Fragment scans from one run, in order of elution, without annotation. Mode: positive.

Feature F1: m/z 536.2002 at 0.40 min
<mz_array>134.956 178.950 277.092 332.156 333.150 334.163 335.165 336.179 352.177 412.179 414.197 458.181 459.186 460.202</mz_array>
<intensity_array>303 1044 297 965 540 9999 2075 901 514 800 559 871 496 1052</intensity_array>

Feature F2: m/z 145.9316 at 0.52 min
<mz_array>103.055 105.070 105.981 106.979 114.987 116.910 118.926 121.968 123.993 131.051 134.921 135.925</mz_array>
<intensity_array>9999 947 400 362 402 1351 283 310 447 5302 2170 287</intensity_array>

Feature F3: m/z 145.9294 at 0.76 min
<mz_array>103.055 103.957 105.070 105.982 114.988 116.911 131.051 134.922</mz_array>
<intensity_array>9999 281 572 506 509 1794 5776 3361</intensity_array>

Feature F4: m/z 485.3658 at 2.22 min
<mz_array>102.091 184.173 185.175 302.201 385.279 483.352 485.364</mz_array>
<intensity_array>1044 3042 729 397 378 609 9999</intensity_array>

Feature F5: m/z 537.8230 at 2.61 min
<mz_array>178.949 334.164 335.168 336.179 337.183 379.845 380.856 412.185 414.194 458.183 459.190 459.809 460.203 462.216</mz_array>
<intensity_array>1277 9999 3523 2358 623 635 727 855 614 906 1114 765 1905 720</intensity_array>

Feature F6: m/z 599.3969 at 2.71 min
<mz_array>184.171 216.125 298.206 385.277 499.316 599.397</mz_array>
<intensity_array>988 2095 839 436 506 9999</intensity_array>

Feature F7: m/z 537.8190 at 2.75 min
<mz_array>178.949 238.071 334.164 335.166 336.176 337.184 380.857 412.179 414.196 458.184 459.184 459.810 460.199 462.215</mz_array>
<intensity_array>1354 532 9999 3274 1748 693 676 1168 545 1854 615 581 1047 690</intensity_array>

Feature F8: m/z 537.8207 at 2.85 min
<mz_array>178.949 196.957 238.071 334.163 335.169 336.178 337.186 414.200 420.184 458.184 460.200 462.219</mz_array>
<intensity_array>842 502 896 9999 3203 2602 944 560 493 870 1882 967</intensity_array>

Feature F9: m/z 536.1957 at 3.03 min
<mz_array>178.948 238.068 332.154 334.164 335.168 336.179 352.174 379.850 412.183 458.184 460.198</mz_array>
<intensity_array>2221 478 956 9999 2152 1113 487 544 676 1459 975</intensity_array>

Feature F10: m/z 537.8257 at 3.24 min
<mz_array>178.951 332.153 334.164 335.168 336.180 337.186 379.853 412.180 414.192 458.188 459.806 460.203 462.213 536.270</mz_array>
<intensity_array>1687 704 9999 1838 2507 545 973 892 743 1114 690 969 709 580</intensity_array>

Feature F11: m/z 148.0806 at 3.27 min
<mz_array>103.055 104.058 105.071 106.071 108.018 116.911 118.905 131.051 132.053 134.922 136.918 138.916 148.078</mz_array>
<intensity_array>9999 1110 467 251 263 1189 422 5727 659 1473 892 288 312</intensity_array>

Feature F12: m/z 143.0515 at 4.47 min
<mz_array>97.966 102.932 102.948 105.982 106.973 114.916 114.987 116.911 118.925 123.992 132.926 133.914 134.922 135.929</mz_array>
<intensity_array>705 465 364 856 328 679 816 6689 457 341 1273 455 9999 580</intensity_array>

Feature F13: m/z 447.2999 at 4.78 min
<mz_array>141.166 149.025 150.034 167.036 254.950 447.298</mz_array>
<intensity_array>1224 7455 435 806 527 9999</intensity_array>

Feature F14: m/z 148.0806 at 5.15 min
<mz_array>103.055 104.059 105.069 116.910 131.051 132.053 134.922 136.919</mz_array>
<intensity_array>9999 1008 522 301 7045 521 420 227</intensity_array>

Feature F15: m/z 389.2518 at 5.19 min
<mz_array>149.026 150.953 197.951 228.968 230.913 230.966 232.910 309.914 310.929 387.241 389.257</mz_array>
<intensity_array>446 818 397 661 651 1147 898 1032 429 648 9999</intensity_array>

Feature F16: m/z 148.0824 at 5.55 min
<mz_array>103.055 104.058 105.070 116.910 131.051 132.053 134.919</mz_array>
<intensity_array>9999 1083 537 344 5429 634 413</intensity_array>

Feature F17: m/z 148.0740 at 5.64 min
<mz_array>103.055 104.059 105.070 106.072 131.050 132.054 134.921 148.076</mz_array>
<intensity_array>9999 796 624 224 5390 1227 384 264</intensity_array>

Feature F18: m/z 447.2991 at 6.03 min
<mz_array>141.166 142.169 149.026 150.029 167.036 254.949 447.297</mz_array>
<intensity_array>521 407 8139 839 935 565 9999</intensity_array>

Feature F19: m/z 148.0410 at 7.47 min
<mz_array>102.049 103.055 104.059 105.071 131.051 132.056 134.918</mz_array>
<intensity_array>236 9999 1481 987 6327 625 226</intensity_array>

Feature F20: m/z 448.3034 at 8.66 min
<mz_array>141.166 149.025 150.029 167.037 446.286 448.301</mz_array>
<intensity_array>1441 9999 669 1498 590 4200</intensity_array>

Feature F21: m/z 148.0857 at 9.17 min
<mz_array>102.047 103.055 104.059 105.071 105.984 131.051 132.055</mz_array>
<intensity_array>448 9999 1289 552 211 6742 1457</intensity_array>

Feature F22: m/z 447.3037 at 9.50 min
<mz_array>99.120 141.166 149.025 150.029 167.036 445.280 447.298</mz_array>
<intensity_array>361 517 5292 439 533 568 9999</intensity_array>

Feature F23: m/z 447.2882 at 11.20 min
<mz_array>141.164 149.025 167.036 445.284</mz_array>
<intensity_array>900 9999 842 960</intensity_array>

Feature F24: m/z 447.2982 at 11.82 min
<mz_array>141.165 149.025 150.028 447.298</mz_array>
<intensity_array>363 5971 441 9999</intensity_array>

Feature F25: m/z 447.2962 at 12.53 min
<mz_array>141.167 149.026 445.281 447.298</mz_array>
<intensity_array>517 4177 673 9999</intensity_array>

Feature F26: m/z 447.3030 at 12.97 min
<mz_array>141.168 149.025 150.028 393.092 445.278 447.299</mz_array>
<intensity_array>307 4094 438 446 424 9999</intensity_array>

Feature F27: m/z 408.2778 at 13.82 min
<mz_array>101.060 406.258 408.279</mz_array>
<intensity_array>405 1374 9999</intensity_array>

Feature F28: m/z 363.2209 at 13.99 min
<mz_array>209.120 363.221</mz_array>
<intensity_array>338 9999</intensity_array>

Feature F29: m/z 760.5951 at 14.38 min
<mz_array>184.076 185.078 760.590</mz_array>
<intensity_array>9999 511 2339</intensity_array>

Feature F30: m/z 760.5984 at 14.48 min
<mz_array>184.076 185.083 760.597</mz_array>
<intensity_array>9999 486 2361</intensity_array>

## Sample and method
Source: Desmonostoc sp.
Mass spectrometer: impact
This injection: fraction: BA6; strain: Cc2 (strain 142)
Project: Fractionation of strain 142 and 5
Repository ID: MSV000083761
